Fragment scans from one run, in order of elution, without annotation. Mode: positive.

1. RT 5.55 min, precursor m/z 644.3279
55.055 2
83.087 3
120.083 7
124.078 2
126.093 4
132.083 5
134.099 4
138.094 4
148.078 12
162.094 100
166.089 5
178.089 2
180.105 32
181.108 4
188.074 4
206.084 50
216.106 2
224.095 4
501.232 5
519.242 27
626.320 3
644.327 19

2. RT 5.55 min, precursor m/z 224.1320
56.943 2
58.066 13
60.082 10
77.040 2
79.055 22
91.056 19
93.071 73
95.051 6
96.939 2
103.056 3
105.047 3
113.965 4
119.051 6
121.067 24
137.967 1
141.960 2
155.977 3
159.971 3
165.057 38
177.960 2
224.132 100

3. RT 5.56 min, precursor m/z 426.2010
81.071 12
93.071 10
105.071 12
107.088 17
109.103 15
119.088 14
121.103 9
126.024 13
133.103 11
137.062 10
137.098 11
145.103 11
147.120 12
149.099 9
165.094 100
177.094 9
203.110 22
283.174 9
301.184 28
355.268 27
373.279 69
426.201 20

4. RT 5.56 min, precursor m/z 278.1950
58.066 5
84.082 13
91.056 44
103.056 2
105.072 31
108.139 2
115.056 3
117.072 33
129.072 4
155.088 8
178.081 4
179.088 6
191.089 18
193.104 3
201.050 2
203.089 4
204.097 5
205.104 11
218.112 10
219.061 2
233.136 28
278.195 100

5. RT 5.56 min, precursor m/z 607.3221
106.067 10
120.082 2
124.078 5
138.094 3
148.078 36
166.089 100
180.105 25
181.108 3
273.164 6
291.175 39
303.141 2
303.174 10
305.155 3
359.164 5
482.232 3

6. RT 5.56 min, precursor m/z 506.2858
81.071 33
93.071 24
95.087 31
105.072 35
107.087 29
109.103 17
117.072 14
119.087 25
121.103 21
131.088 16
133.103 29
135.119 21
145.103 17
147.119 24
159.119 39
173.135 18
185.136 14
213.167 19
337.257 17
355.269 82
373.279 100
391.291 47

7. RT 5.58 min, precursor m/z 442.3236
81.071 8
93.071 9
95.087 11
105.072 10
107.087 10
109.103 7
119.087 13
131.088 7
133.103 6
145.104 11
147.119 9
159.120 9
171.119 8
173.135 6
199.151 8
213.167 11
227.183 6
239.183 6
272.132 22
353.253 12
371.263 100
389.275 47

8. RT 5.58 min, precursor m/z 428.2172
67.055 3
69.071 2
81.071 3
95.087 2
109.103 4
119.087 2
123.119 4
126.024 3
137.098 10
165.094 100
276.131 10
428.216 3

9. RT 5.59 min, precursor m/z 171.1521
53.996 3
55.055 26
60.924 3
72.046 99
83.087 28
89.072 98
100.113 10
107.087 4
115.071 4
116.985 4
125.097 5
130.968 6
164.161 3
171.152 100

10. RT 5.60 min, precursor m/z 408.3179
79.055 5
81.071 15
93.071 9
95.087 12
105.072 14
107.087 15
109.103 5
119.087 15
121.103 6
131.088 7
133.103 9
143.088 7
145.103 12
147.119 6
157.104 6
159.119 14
171.120 5
185.136 7
199.151 8
213.167 9
355.268 100
373.279 49

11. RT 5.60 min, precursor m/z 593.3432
55.055 4
83.087 5
108.082 2
121.091 4
136.078 13
164.073 13
166.089 2
180.105 8
211.126 16
212.134 9
225.142 13
269.132 7
270.140 8
271.148 11
283.149 7
285.164 41
343.170 55
344.178 100
345.182 3
468.257 18
469.264 9
593.342 93

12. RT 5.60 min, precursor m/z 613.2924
81.071 11
95.087 10
105.072 12
107.087 9
126.024 76
145.104 11
157.104 12
159.120 15
171.120 10
180.105 21
185.135 9
199.151 14
208.067 12
209.136 24
213.167 11
227.147 20
319.247 22
337.257 34
462.274 100
480.285 53
498.296 38
516.307 15

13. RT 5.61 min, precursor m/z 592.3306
136.078 22
137.081 5
164.073 24
165.077 5
180.104 8
210.118 3
211.127 9
212.130 4
225.142 9
269.131 3
270.136 2
283.149 5
284.153 4
285.164 3
299.144 3
343.170 100
344.174 72
344.218 2
466.243 6
467.245 11
468.254 5
592.330 42

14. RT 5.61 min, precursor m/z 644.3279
55.055 5
83.087 7
110.098 4
120.083 9
122.099 4
124.078 8
126.093 5
138.094 12
148.078 33
162.094 54
166.089 13
180.105 100
181.108 13
206.085 25
216.105 6
262.111 3
303.175 4
305.192 4
308.118 5
519.243 12
626.321 4
644.328 22

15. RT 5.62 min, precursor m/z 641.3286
84.046 11
106.067 9
108.083 24
112.041 45
124.078 27
126.093 10
148.078 19
150.094 26
162.094 28
166.089 33
180.105 100
206.085 14
216.105 13
275.179 9
280.123 9
303.175 46
305.118 14
308.117 20
398.215 20
430.204 23
432.221 21
641.324 22

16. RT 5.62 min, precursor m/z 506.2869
81.071 11
93.071 6
95.087 10
105.072 10
107.087 10
119.087 10
121.103 5
131.088 5
133.103 8
143.088 4
145.104 11
147.119 6
157.104 5
159.120 10
171.119 5
185.135 6
199.151 7
213.167 10
227.183 5
337.257 6
355.268 100
373.279 77

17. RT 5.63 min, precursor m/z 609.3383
55.055 3
83.087 6
106.067 11
108.082 29
124.078 3
126.093 5
136.114 5
148.078 54
150.094 34
166.089 100
167.092 4
168.105 46
180.105 10
273.165 7
275.180 5
291.175 36
292.177 2
293.191 39
305.155 3
484.248 3
591.327 3
609.335 4

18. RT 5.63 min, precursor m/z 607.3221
106.067 10
107.075 2
120.083 2
124.078 6
136.114 4
138.093 2
148.078 43
166.089 100
180.105 24
273.163 8
287.144 3
291.175 42
303.174 9
305.154 4
482.235 3

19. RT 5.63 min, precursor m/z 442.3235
81.071 7
93.071 8
95.087 9
105.072 9
107.087 8
119.088 9
121.103 6
131.087 6
133.104 6
145.103 10
147.120 7
157.104 6
159.120 10
171.119 8
197.135 5
199.151 7
213.167 8
261.152 6
272.132 73
353.253 14
371.264 100
389.274 47

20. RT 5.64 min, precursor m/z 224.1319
58.066 16
60.082 10
77.040 3
79.055 23
91.056 19
93.071 66
95.051 4
97.970 2
103.056 2
105.046 3
113.966 3
114.950 2
119.051 10
121.067 22
123.912 1
141.961 2
155.978 4
159.972 2
165.057 34
200.976 2
224.132 100

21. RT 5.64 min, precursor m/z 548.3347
67.055 13
69.071 9
81.071 15
93.071 13
95.087 13
105.071 11
107.087 17
109.103 26
119.087 16
133.103 13
143.088 9
145.104 19
147.119 8
159.119 16
171.120 10
173.135 9
185.136 10
379.305 33
397.316 100
415.327 99
433.340 8
468.375 67

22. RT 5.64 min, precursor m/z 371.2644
55.055 9
79.055 7
81.071 12
93.071 11
95.087 13
105.072 16
107.088 12
119.087 9
131.088 11
143.088 12
145.104 13
157.104 12
159.119 12
169.104 8
171.120 8
197.136 12
199.152 8
211.152 7
299.205 9
335.242 7
353.253 76
371.264 100

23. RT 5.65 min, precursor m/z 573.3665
81.071 18
91.056 8
93.071 11
95.087 22
97.103 11
105.071 16
109.103 14
119.087 9
126.024 25
133.103 9
147.119 11
159.119 14
161.135 13
169.104 9
209.135 11
225.167 8
253.198 10
269.194 14
377.290 12
395.300 9
502.304 39
520.318 100

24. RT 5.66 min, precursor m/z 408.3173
55.055 7
67.055 6
79.055 7
81.071 14
93.071 14
95.087 14
105.072 13
107.087 13
109.103 6
119.087 13
121.103 7
131.088 7
133.103 9
145.104 11
147.119 7
157.104 6
159.120 12
171.120 6
185.134 5
213.167 10
355.268 100
373.280 50

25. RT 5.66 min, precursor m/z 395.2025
67.055 6
81.071 7
93.071 7
95.051 5
95.087 6
107.051 46
120.083 14
124.078 26
139.041 7
165.021 21
177.058 10
195.068 10
198.094 18
212.093 6
212.110 27
226.127 50
255.096 5
271.124 97
272.132 76
301.075 12
301.111 10
395.202 100

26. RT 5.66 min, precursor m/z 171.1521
55.055 25
72.046 97
82.051 3
83.087 31
87.865 3
89.072 100
100.114 8
111.082 5
125.099 6
171.152 99

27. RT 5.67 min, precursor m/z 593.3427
55.055 3
83.087 3
120.083 2
121.091 3
136.078 14
164.073 14
180.105 6
211.126 15
212.134 9
225.142 11
226.150 3
269.132 4
270.140 8
271.148 9
283.148 6
285.164 35
343.170 53
344.178 100
345.178 6
468.255 14
469.265 8
593.342 75

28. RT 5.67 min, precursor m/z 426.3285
55.055 18
67.055 12
81.071 28
93.071 18
95.087 20
105.072 17
107.087 25
109.103 11
119.087 17
121.103 12
133.103 19
145.103 19
159.119 18
161.135 13
165.094 62
203.110 14
301.185 15
353.252 14
354.256 29
355.268 77
372.268 26
373.279 100

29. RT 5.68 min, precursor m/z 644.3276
83.087 5
120.083 10
124.078 5
126.093 5
132.083 5
134.099 4
138.093 7
148.078 18
162.094 100
166.089 8
180.105 77
181.108 14
188.074 6
206.085 52
216.105 5
262.111 4
280.121 4
303.176 7
308.118 4
501.234 6
519.241 24
644.328 22

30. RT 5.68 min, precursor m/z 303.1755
81.071 5
91.056 4
96.082 5
120.083 9
121.091 7
124.078 34
134.099 4
137.062 19
138.093 10
148.078 10
166.089 10
180.105 84
213.105 5
215.121 10
215.158 5
228.128 4
229.138 9
230.144 4
243.153 62
244.157 4
285.161 4
303.175 100

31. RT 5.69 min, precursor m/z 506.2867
79.055 9
81.071 14
93.071 10
95.087 15
105.072 18
107.087 17
109.103 9
119.088 16
121.103 9
131.088 6
133.104 10
135.119 6
143.088 6
145.103 12
147.119 8
159.120 15
185.135 6
199.151 6
213.167 11
337.257 6
355.268 100
373.279 88

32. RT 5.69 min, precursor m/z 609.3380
83.087 7
106.067 10
107.051 12
108.083 38
123.046 6
148.078 48
150.094 29
163.041 11
166.089 100
168.105 47
180.105 54
245.132 6
273.164 8
275.180 6
287.144 13
291.175 41
293.191 37
301.161 14
305.155 17
457.172 7
484.251 6
591.327 7

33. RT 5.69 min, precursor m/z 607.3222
106.067 6
120.083 4
121.091 3
124.078 21
136.115 13
138.093 10
148.078 30
166.089 61
180.105 100
229.137 3
245.133 9
257.132 4
259.183 7
273.164 6
287.144 11
291.174 21
301.160 15
303.141 3
303.175 37
305.155 13
359.169 3
482.236 4

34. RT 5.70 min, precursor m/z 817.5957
81.071 13
93.072 10
95.087 11
105.072 13
107.088 10
109.103 10
119.088 11
121.103 8
131.088 8
133.103 16
135.119 11
145.104 11
147.119 12
149.135 8
159.119 32
161.135 15
173.135 9
199.151 9
213.167 7
337.258 13
355.268 100
373.279 72

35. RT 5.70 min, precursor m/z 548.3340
69.071 8
81.071 17
93.071 11
95.087 13
105.072 11
107.087 15
109.103 24
119.088 13
131.088 10
133.104 11
145.104 16
147.119 10
157.104 11
159.119 13
171.119 9
173.136 8
199.152 8
253.199 7
379.305 27
397.316 100
415.327 41
468.376 79

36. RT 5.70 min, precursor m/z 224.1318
53.040 2
58.066 14
60.082 10
77.040 3
79.056 22
91.056 18
93.071 67
95.051 5
97.971 2
105.047 3
113.965 5
119.051 7
121.067 22
134.151 2
155.977 3
159.972 3
165.057 38
200.976 3
224.132 100

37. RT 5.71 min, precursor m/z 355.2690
67.055 11
81.071 24
93.071 17
95.087 16
105.072 18
107.087 17
109.103 10
119.087 15
121.103 11
131.088 13
133.103 20
135.119 10
145.104 21
147.119 14
157.105 9
159.120 33
161.135 9
171.120 10
173.135 9
199.151 13
337.259 11
355.268 100

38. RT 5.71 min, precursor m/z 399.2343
55.055 13
79.056 5
83.087 15
107.051 72
108.083 81
122.098 3
126.093 10
150.094 27
166.089 7
167.097 5
168.105 100
180.105 6
214.126 26
256.137 6
272.133 3
273.136 7
274.148 60
275.179 18
293.190 47
339.212 5
381.223 4
399.234 34

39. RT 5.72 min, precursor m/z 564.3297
67.055 9
79.055 9
81.071 17
93.071 15
95.087 22
105.072 12
107.087 12
109.103 8
119.088 12
121.103 12
131.087 8
133.103 9
145.104 17
147.119 12
157.104 10
159.119 20
213.167 9
227.183 8
241.197 9
255.214 8
413.312 100
431.322 74

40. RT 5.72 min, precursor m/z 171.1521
55.055 24
58.994 3
72.046 100
83.087 25
89.072 87
100.114 6
148.979 5
171.152 90

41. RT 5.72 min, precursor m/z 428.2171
67.055 4
81.071 5
91.056 4
93.071 5
95.087 5
105.072 3
107.087 4
109.067 3
109.103 6
119.087 3
121.103 3
123.057 3
126.024 14
135.082 3
137.062 26
137.098 14
165.094 100
276.130 13
303.198 3
369.412 3
411.195 3
428.214 8

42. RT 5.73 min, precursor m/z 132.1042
69.071 6
86.098 100
88.006 18
89.003 11
97.011 9
98.009 3
115.966 3
132.104 4

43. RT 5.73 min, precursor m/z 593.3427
55.055 3
83.087 3
121.090 3
126.093 2
136.078 12
164.073 13
180.105 6
211.126 14
212.134 9
225.142 10
269.132 4
270.140 7
271.148 9
283.148 5
285.164 35
343.170 47
344.178 100
345.177 4
468.256 13
469.264 9
593.342 97

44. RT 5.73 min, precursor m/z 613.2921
81.071 9
95.087 9
105.072 9
107.087 13
126.024 73
133.104 9
145.104 13
157.104 12
159.120 13
183.120 8
185.136 9
199.152 13
208.067 13
209.136 21
213.167 9
227.146 14
319.247 18
337.258 32
462.274 100
480.285 62
498.296 41
516.308 17

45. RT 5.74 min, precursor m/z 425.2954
55.055 9
81.071 16
93.071 14
95.087 16
105.072 18
107.051 9
107.087 20
121.103 9
133.104 8
143.088 13
145.104 21
157.103 11
159.119 16
171.119 10
199.150 10
227.146 10
245.158 12
299.205 10
353.253 100
354.254 8
371.264 88
372.265 8

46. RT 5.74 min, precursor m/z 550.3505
67.055 13
81.071 24
93.071 13
95.087 23
105.072 16
107.087 24
109.103 26
119.087 24
121.103 11
133.103 14
135.119 12
145.103 26
157.104 13
159.119 21
171.119 10
199.151 10
213.168 14
255.214 12
363.310 10
381.321 70
399.332 100
417.342 96

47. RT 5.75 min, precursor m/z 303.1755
108.082 4
120.083 7
124.078 21
137.062 10
138.094 4
148.078 9
161.099 5
166.088 8
180.105 51
214.113 4
215.121 10
215.157 5
226.126 3
227.121 4
228.129 7
229.136 4
230.145 8
243.153 77
243.178 4
244.156 4
288.148 5
303.174 100

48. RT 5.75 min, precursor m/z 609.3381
107.051 19
108.083 32
138.094 9
148.078 58
150.094 34
163.042 17
166.089 100
168.105 51
180.105 56
257.084 11
273.164 9
287.144 13
291.175 33
293.191 35
301.160 32
305.155 16
343.170 10
359.166 13
457.171 13
466.240 17
484.250 16
591.327 15

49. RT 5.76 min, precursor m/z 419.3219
57.071 48
68.885 3
69.071 4
71.087 91
80.059 4
81.071 4
85.103 42
91.055 4
107.086 4
117.072 4
121.030 14
121.103 6
127.150 11
138.965 4
149.026 100
167.035 5
169.086 4
253.270 4
274.146 4
287.217 4
393.685 4

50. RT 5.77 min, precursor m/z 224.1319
53.040 3
58.066 19
60.082 9
77.004 2
79.055 23
91.056 20
93.071 71
95.051 5
103.056 3
105.046 5
113.965 6
119.051 10
121.067 23
141.960 3
155.977 3
159.972 3
165.057 40
169.069 2
174.995 2
177.959 2
200.976 3
224.132 100

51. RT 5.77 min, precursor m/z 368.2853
81.071 11
105.071 11
119.088 9
131.087 13
143.088 14
145.103 14
157.104 11
159.119 9
169.104 8
171.119 13
183.119 9
197.135 14
213.168 9
215.146 9
239.183 25
253.199 11
257.194 15
279.216 18
297.226 100
315.237 63
333.247 24
351.258 15

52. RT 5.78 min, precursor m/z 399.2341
55.055 15
79.056 6
81.071 6
83.087 17
105.072 6
107.051 71
107.087 6
108.082 75
126.093 11
145.103 6
150.094 29
168.105 100
214.126 25
272.132 6
273.136 13
274.148 68
275.180 15
293.191 41
327.238 5
346.251 5
381.318 12
399.233 40

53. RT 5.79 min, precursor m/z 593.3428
55.055 3
83.087 3
108.082 2
120.083 2
121.091 3
136.078 10
164.073 12
180.105 7
211.126 11
212.134 7
225.142 11
269.133 3
270.141 6
271.148 8
283.149 4
285.164 33
343.170 48
344.178 100
345.179 3
468.256 14
469.265 10
593.342 94

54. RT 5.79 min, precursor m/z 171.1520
55.055 25
72.046 100
83.087 25
89.072 91
100.114 8
111.951 4
171.152 96

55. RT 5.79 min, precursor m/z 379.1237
55.019 3
107.051 21
119.051 3
121.067 3
137.026 2
141.021 5
147.046 8
153.021 13
165.021 100
183.032 28
259.064 3
273.080 18
285.080 39
379.123 34

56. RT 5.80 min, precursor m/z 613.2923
95.087 10
105.072 10
107.087 10
119.087 10
126.024 64
145.103 9
147.119 9
157.104 11
159.119 13
171.120 10
185.135 9
199.151 13
208.067 12
209.136 26
213.167 9
227.147 17
319.247 18
337.257 29
462.274 100
480.285 55
498.295 40
516.305 18

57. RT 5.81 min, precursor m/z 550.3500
67.055 9
81.071 27
93.071 15
95.087 18
105.071 18
107.087 22
109.103 23
119.088 14
121.103 12
133.103 11
145.103 23
147.119 12
159.119 18
173.135 11
199.151 9
213.167 13
253.199 11
255.214 9
363.305 9
381.320 100
399.331 83
417.342 66

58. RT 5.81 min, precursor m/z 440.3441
56.037 6
69.071 7
79.055 8
81.071 9
93.071 7
95.087 14
100.112 6
105.072 8
123.082 10
126.024 21
151.078 100
165.093 7
175.114 6
191.110 22
253.201 8
290.145 7
308.708 7
333.230 8
351.237 7
369.251 8
387.259 45
440.342 40

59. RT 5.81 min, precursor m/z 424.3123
81.071 9
95.087 11
105.071 8
143.088 13
145.103 12
157.104 16
159.119 8
169.103 9
183.120 10
197.135 10
209.136 13
225.167 10
227.146 9
235.152 14
245.157 11
253.163 13
271.174 19
317.231 17
335.242 41
353.253 100
371.264 49
389.274 37

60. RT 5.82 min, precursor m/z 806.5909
93.071 9
95.087 6
107.086 4
109.103 5
119.088 6
121.103 4
145.103 6
147.119 6
159.120 6
171.119 12
173.135 6
185.136 8
213.130 7
213.166 8
231.142 6
281.231 9
323.242 10
341.253 100
342.256 5
359.263 57
377.274 20
412.312 30

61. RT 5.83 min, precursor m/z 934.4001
103.056 4
107.051 2
121.030 14
122.038 5
131.051 10
137.062 100
163.078 7
181.088 4
301.112 5
383.154 9

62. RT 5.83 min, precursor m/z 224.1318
53.040 2
58.066 14
60.082 7
77.040 3
79.055 27
91.056 18
93.071 67
95.051 5
103.056 3
105.046 5
113.965 2
119.051 8
121.067 25
147.113 2
155.977 2
159.971 1
165.057 37
200.976 3
224.132 100

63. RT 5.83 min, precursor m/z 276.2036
55.055 20
57.071 11
61.012 30
67.055 7
69.071 20
71.087 5
73.029 5
79.055 5
81.071 10
83.087 22
85.066 5
93.071 8
95.087 12
97.066 11
97.103 13
107.087 19
111.082 6
121.103 13
163.151 39
181.161 29
199.173 13
259.177 100

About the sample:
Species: Mus musculus
Acquired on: Q Exactive
Project: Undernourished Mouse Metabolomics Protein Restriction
